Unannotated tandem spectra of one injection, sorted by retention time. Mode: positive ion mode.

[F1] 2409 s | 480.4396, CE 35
462.251 100
456.154 91
445.166 55
434.963 39
444.365 28
442.232 26
463.089 23
441.186 22
459.560 19
398.366 15

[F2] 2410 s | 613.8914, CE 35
596.430 100
595.714 86
480.125 74
499.984 71
345.162 65
234.922 60
358.242 60
589.229 54
366.349 51
467.136 48
509.584 48
590.073 33

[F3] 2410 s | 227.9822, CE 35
186.827 100
210.136 14
209.071 8

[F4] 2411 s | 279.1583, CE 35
204.854 100
148.938 25
261.194 8
166.873 4

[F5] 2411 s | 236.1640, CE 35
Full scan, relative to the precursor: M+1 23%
166.004 100
150.986 9

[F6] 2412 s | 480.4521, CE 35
462.061 100
463.474 62
462.802 38
445.111 37
417.115 34
396.266 34
370.212 19
439.009 18
274.048 18
460.142 17
343.305 15
453.187 14
406.860 14
426.927 13
297.283 12
321.198 11

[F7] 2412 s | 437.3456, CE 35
392.138 100
391.056 15
359.106 6
419.288 4

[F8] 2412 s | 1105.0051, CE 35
1074.112 100
1061.651 87
989.447 46

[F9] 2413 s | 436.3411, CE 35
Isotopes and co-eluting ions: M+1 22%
390.945 100
279.030 6

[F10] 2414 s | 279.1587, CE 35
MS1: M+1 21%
204.803 100
149.035 31
261.263 9
167.014 5

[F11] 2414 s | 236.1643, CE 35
166.027 100
151.066 8

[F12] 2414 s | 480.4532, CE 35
462.107 100
438.536 71
435.169 51
463.222 49
399.242 41
366.004 39
268.039 39
418.132 30
400.713 30
451.169 26
371.228 24
444.260 19
283.715 18
442.910 16
444.946 15
223.012 14
282.814 14
406.713 13
355.376 11
416.826 11
288.953 8

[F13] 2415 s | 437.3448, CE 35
391.853 100
392.485 26
390.962 23
419.354 20
353.315 6
150.123 5
279.286 5
378.452 4

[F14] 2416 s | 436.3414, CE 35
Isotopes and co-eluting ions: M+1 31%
391.001 100
390.387 10

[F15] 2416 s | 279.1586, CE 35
205.004 100
149.000 25
261.216 10
167.041 4

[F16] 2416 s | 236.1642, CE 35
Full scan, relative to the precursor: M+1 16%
165.984 100
151.049 7

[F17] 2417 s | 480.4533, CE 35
462.896 100
443.799 77
461.224 70
418.993 49
417.044 44
279.081 43
365.997 38
351.201 38
444.410 37
278.214 35
180.168 31
395.345 31
182.883 26
382.416 23
177.082 21
347.814 18
352.367 18
433.939 18
423.254 16
312.091 15
440.295 10

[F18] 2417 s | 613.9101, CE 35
577.646 100
488.314 98
537.926 91
572.128 69
566.960 46
250.907 41
354.110 34
282.280 31
221.027 26
474.346 26
595.285 26
567.806 18

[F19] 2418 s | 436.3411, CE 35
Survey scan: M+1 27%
390.974 100
149.040 6

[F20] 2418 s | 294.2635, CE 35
249.074 100
276.031 8
231.062 5
252.952 4

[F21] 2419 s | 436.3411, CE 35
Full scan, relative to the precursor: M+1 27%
392.192 100
391.364 64
419.042 21
149.142 8
250.996 7
420.099 7

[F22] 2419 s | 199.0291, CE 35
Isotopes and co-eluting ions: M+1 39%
157.960 100
82.991 99
97.047 92
111.105 75
120.979 75
94.865 67
81.039 64
107.013 62
181.188 49
92.979 45
125.077 37
100.026 35
114.060 33
128.114 29
86.010 22
78.963 21
71.940 21
96.099 17
135.106 16
85.002 15
98.077 15
71.059 13
142.073 13
66.989 12
139.015 12
109.118 12
123.972 10
156.074 9

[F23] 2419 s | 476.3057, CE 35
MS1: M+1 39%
459.223 100

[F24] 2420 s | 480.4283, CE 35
468.239 100
462.172 87
417.344 82
305.032 67
363.143 46
442.101 38
438.953 34
267.016 32
408.102 26
470.863 26
372.767 24
136.998 24
436.811 23
416.484 22
393.313 21
427.118 16

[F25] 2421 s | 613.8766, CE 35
596.383 100
406.990 37
267.839 35
595.136 34
358.029 30
524.645 22
571.119 18

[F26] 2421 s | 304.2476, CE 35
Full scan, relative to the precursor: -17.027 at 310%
241.126 100
287.105 70
286.336 57
262.872 43
182.976 26
259.059 10
269.108 7
258.264 5
215.113 5

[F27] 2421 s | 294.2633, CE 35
249.081 100
277.095 7
276.303 5

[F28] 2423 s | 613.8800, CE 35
601.991 100
550.755 87
356.891 55
470.560 32
597.229 32
500.301 26
411.138 24

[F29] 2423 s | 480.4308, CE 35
420.266 100
264.959 55
419.282 45
433.936 36
463.428 34
277.338 29
434.702 29
317.106 28
462.191 28
439.929 17
281.162 15
182.992 14
157.097 13
271.093 12

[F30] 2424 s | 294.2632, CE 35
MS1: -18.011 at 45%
249.047 100
276.003 8
252.965 6

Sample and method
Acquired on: LTQ-FT (Thermo Fisher Scientific)
Sample: blank or medium control
Project: LC-MS analysis of parsley
